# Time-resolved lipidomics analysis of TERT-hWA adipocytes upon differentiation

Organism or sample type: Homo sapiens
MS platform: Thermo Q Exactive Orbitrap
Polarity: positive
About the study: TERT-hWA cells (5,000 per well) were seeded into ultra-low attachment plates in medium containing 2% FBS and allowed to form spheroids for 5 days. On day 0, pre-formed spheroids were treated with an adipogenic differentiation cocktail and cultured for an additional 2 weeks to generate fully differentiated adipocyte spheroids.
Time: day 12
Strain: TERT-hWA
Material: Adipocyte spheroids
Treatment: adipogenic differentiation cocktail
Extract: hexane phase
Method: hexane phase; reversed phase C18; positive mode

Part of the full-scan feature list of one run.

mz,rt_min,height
462.1472,17.08,6.6e4
628.5002,17.08,6.2e4
470.2462,17.08,5.9e4
765.5792,17.13,1.3e5
735.6306,17.13,1.1e5
493.4250,17.13,1.0e5
924.6490,17.13,9.9e4
257.1361,17.13,9.9e4
327.3817,17.13,9.8e4
263.0817,17.13,5.9e4
460.3058,17.13,5.0e4
916.7967,17.17,1.8e5
888.6578,17.17,1.1e5
429.3191,17.17,6.0e4
848.7693,17.22,3.9e5
834.7538,17.22,2.5e5
827.5899,17.22,9.0e4
905.6088,17.22,7.0e4
802.6938,17.22,6.6e4
764.6051,17.26,2.0e5
822.7534,17.26,1.9e5
764.6189,17.26,1.6e5
521.4577,17.26,1.3e5
808.7386,17.26,1.2e5
921.7519,17.26,1.2e5
251.0003,17.26,9.6e4
399.3084,17.26,8.8e4
491.4099,17.26,8.8e4
694.8331,17.26,8.2e4
274.1712,17.26,7.5e4
912.7124,17.26,6.7e4
880.7592,17.26,6.6e4
974.8125,17.26,6.0e4
862.6431,17.31,1.1e5
883.7342,17.31,9.0e4
261.1312,17.31,7.7e4
1159.9095,17.31,7.1e4
769.5585,17.31,6.6e4
906.8213,17.31,6.2e4
253.2162,17.31,6.1e4
